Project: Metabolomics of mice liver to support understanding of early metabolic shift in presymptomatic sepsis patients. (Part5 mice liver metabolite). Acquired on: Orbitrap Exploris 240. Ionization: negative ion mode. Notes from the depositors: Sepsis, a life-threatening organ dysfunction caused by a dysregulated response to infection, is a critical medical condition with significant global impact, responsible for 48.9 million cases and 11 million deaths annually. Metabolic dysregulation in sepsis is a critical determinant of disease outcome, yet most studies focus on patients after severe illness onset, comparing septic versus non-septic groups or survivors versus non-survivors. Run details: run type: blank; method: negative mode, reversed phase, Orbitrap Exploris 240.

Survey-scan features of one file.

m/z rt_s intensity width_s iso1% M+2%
146.884 840 3.8e4 8 - -
624.707 840 3.3e4 21 - -
187.098 840 3.1e4 7 - -
335.881 840 2.5e4 4 - -
451.808 841 4.8e4 121 - -
324.908 841 3.1e4 4 - -
744.785 841 2.8e4 5 - -
582.881 842 3.2e4 7 - -
75.009 842 3.7e4 7 - -
228.897 842 3.6e4 24 - -
237.959 842 3.5e4 8 - -
525.771 842 3.5e4 8 - -
483.792 842 3.4e4 6 - -
172.830 842 2.7e4 8 - -
219.951 843 1.2e5 8 - -
262.858 843 3.4e4 14 - -
790.695 843 3.1e4 5 - -
208.977 843 3.0e4 5 - -
526.810 843 2.7e4 7 - -
710.723 843 2.4e4 4 - -
165.894 844 3.3e4 5 - -
147.942 844 3.3e4 17 - -
134.988 844 2.9e4 5 - -
172.894 845 3.7e4 14 - -
221.842 845 3.4e4 6 - -
292.883 845 3.4e4 24 - -
236.879 845 2.9e4 8 - -
641.777 845 2.6e4 8 - -
162.934 846 4.1e4 24 - -
550.799 846 3.7e4 14 - -
130.984 846 3.3e4 29 - -
157.863 846 3.3e4 7 - -
320.834 846 3.2e4 4 - -
398.887 846 3.1e4 3 - -
517.779 846 3.0e4 10 - -
488.808 846 2.8e4 9 - -
192.890 846 2.7e4 17 - -
327.831 846 4.1e4 13 - -
238.858 846 3.6e4 10 - -
276.896 846 3.5e4 22 - -
222.841 846 3.4e4 9 - -
654.721 846 3.4e4 15 - -
306.860 846 3.3e4 5 - -
117.000 846 3.1e4 13 - -
204.974 846 3.0e4 5 - -
337.876 846 2.5e4 9 - -
189.940 846 2.4e4 11 - -
147.935 847 3.9e4 18 - -
155.897 847 3.8e4 45 - -
452.923 847 3.6e4 5 - -
256.868 847 3.4e4 28 - -
206.855 847 3.4e4 25 - -
778.711 847 3.4e4 12 - -
308.864 848 4.4e4 18 - -
394.817 848 3.6e4 11 - -
482.811 848 3.5e4 9 - -
690.749 848 3.3e4 13 - -
159.879 848 3.2e4 7 - -
193.839 848 3.1e4 8 - -
333.865 848 3.1e4 14 - -
203.074 848 2.8e4 20 - -
493.856 848 2.8e4 5 - -
860.677 848 2.5e4 9 - -
164.895 848 2.4e4 4 - -
219.951 848 1.2e5 10 - -
260.916 848 4.9e4 12 - -
538.801 848 3.5e4 16 - -
325.907 848 3.4e4 16 - -
264.889 848 3.2e4 5 - -
234.932 848 2.6e4 11 - -
624.755 849 4.0e4 21 - -
187.098 849 3.9e4 4 - -
561.865 849 2.9e4 6 - -
261.900 849 2.8e4 5 - -
541.824 849 2.7e4 7 - -
618.736 849 2.7e4 6 - -
257.920 850 4.2e4 27 - -
669.749 850 3.8e4 18 - -
214.926 850 3.0e4 5 - -
790.696 850 2.9e4 9 - -
186.853 851 3.7e4 7 - -
246.908 851 3.1e4 10 - -
297.865 851 2.9e4 5 - -
538.826 851 2.8e4 7 - -
349.867 852 3.7e4 3 - -
131.944 852 3.0e4 7 - -
518.831 852 4.4e4 30 - -
147.939 852 3.7e4 35 - -
414.851 852 2.9e4 26 - -
527.808 852 2.5e4 5 - -
230.905 854 3.6e4 7 - -
367.877 854 2.5e4 4 - -
672.780 854 4.2e4 24 - -
754.740 854 3.9e4 7 - -
582.881 854 3.4e4 14 - -
319.890 854 3.4e4 7 - -
624.708 854 3.4e4 11 - -
115.957 854 3.3e4 11 - -
191.946 854 3.1e4 13 - -
557.816 854 2.9e4 7 - -
619.767 855 5.4e4 46 - -
304.915 855 4.8e4 7 - -
274.960 855 4.2e4 82 - -
738.768 855 3.9e4 24 - -
123.911 855 3.5e4 12 - -
579.812 855 3.4e4 16 - -
100.953 855 2.9e4 11 - -
186.934 855 2.8e4 4 - -
327.831 855 2.7e4 5 - -
181.907 856 4.2e4 16 - -
197.924 856 3.1e4 7 - -
437.814 856 3.1e4 9 - -
606.787 856 2.8e4 5 - -
193.997 856 3.6e4 22 - -
397.138 856 3.3e4 11 - -
214.880 856 3.0e4 4 - -
204.018 857 3.8e4 5 - -
204.974 857 3.6e4 8 - -
611.717 857 2.8e4 8 - -
202.929 858 4.2e4 24 - -
455.786 858 3.3e4 9 - -
173.876 858 2.8e4 16 - -
120.908 858 2.8e4 6 - -
348.839 858 2.7e4 3 - -
654.806 858 4.8e4 24 - -
365.884 858 4.0e4 11 - -
248.922 858 3.8e4 7 - -
340.203 858 3.8e4 15 - -
349.867 858 3.7e4 5 - -
318.891 858 3.2e4 10 - -
174.961 858 2.8e4 7 - -
256.868 858 2.8e4 11 - -
557.871 858 2.5e4 4 - -
544.819 859 4.0e4 14 - -
172.894 859 4.0e4 7 - -
468.816 859 3.2e4 15 - -
418.846 859 3.1e4 8 - -
189.940 859 2.5e4 3 - -
306.925 860 3.8e4 7 - -
793.691 860 3.7e4 10 - -
187.097 860 3.7e4 6 - -
209.918 860 3.5e4 6 - -
330.899 860 3.2e4 11 - -
167.924 860 2.9e4 18 - -
159.947 860 2.9e4 7 - -
154.974 860 2.8e4 7 - -
156.895 860 4.3e4 32 - -
507.876 860 4.2e4 18 - -
219.845 860 3.7e4 11 - -
191.843 860 3.2e4 13 - -
157.881 860 2.7e4 6 - -
328.891 861 3.1e4 14 - -
297.864 861 3.1e4 4 - -
369.878 861 3.0e4 4 - -
527.807 861 2.9e4 5 - -
135.895 861 2.9e4 13 - -
224.908 862 3.4e4 8 - -
324.908 862 3.1e4 3 - -
260.902 862 3.1e4 9 - -
134.875 862 2.9e4 4 - -
297.925 862 4.2e4 28 - -
182.902 862 4.2e4 7 - -
598.855 862 3.6e4 17 - -
488.808 862 2.5e4 3 - -
304.915 863 5.2e4 5 - -
452.923 863 3.8e4 14 - -
414.851 863 3.6e4 26 - -
464.803 863 3.4e4 6 - -
465.166 863 6.8e4 11 - -
445.239 863 5.6e4 17 - -
149.004 863 5.2e4 43 - -
260.917 863 4.2e4 12 - -
246.908 863 3.9e4 13 - -
162.934 863 3.2e4 3 - -
290.890 864 3.6e4 8 - -
470.198 865 1.1e5 9 - -
487.170 865 7.6e4 13 - -
440.155 865 6.7e4 13 - -
473.191 865 6.3e4 11 - -
575.126 865 5.1e4 14 - -
442.152 865 4.1e4 11 - -
565.096 865 3.7e4 10 - -
372.901 865 3.7e4 12 - -
419.240 865 3.2e4 11 - -
466.161 865 8.9e4 12 - -
357.922 865 4.3e4 80 - -
288.936 865 4.3e4 56 - -
168.836 865 4.3e4 32 - -
293.179 865 4.0e4 5 - -
199.894 865 3.5e4 17 - -
141.936 865 3.3e4 4 - -
444.106 866 9.3e4 13 - -
446.103 866 7.5e4 16 - -
410.198 866 5.8e4 12 - -
384.194 866 5.4e4 8 - -
712.459 866 5.3e4 10 - -
619.767 866 4.8e4 5 - -
428.187 866 4.7e4 10 - -
503.155 866 4.3e4 13 - -
284.878 866 3.9e4 30 - -
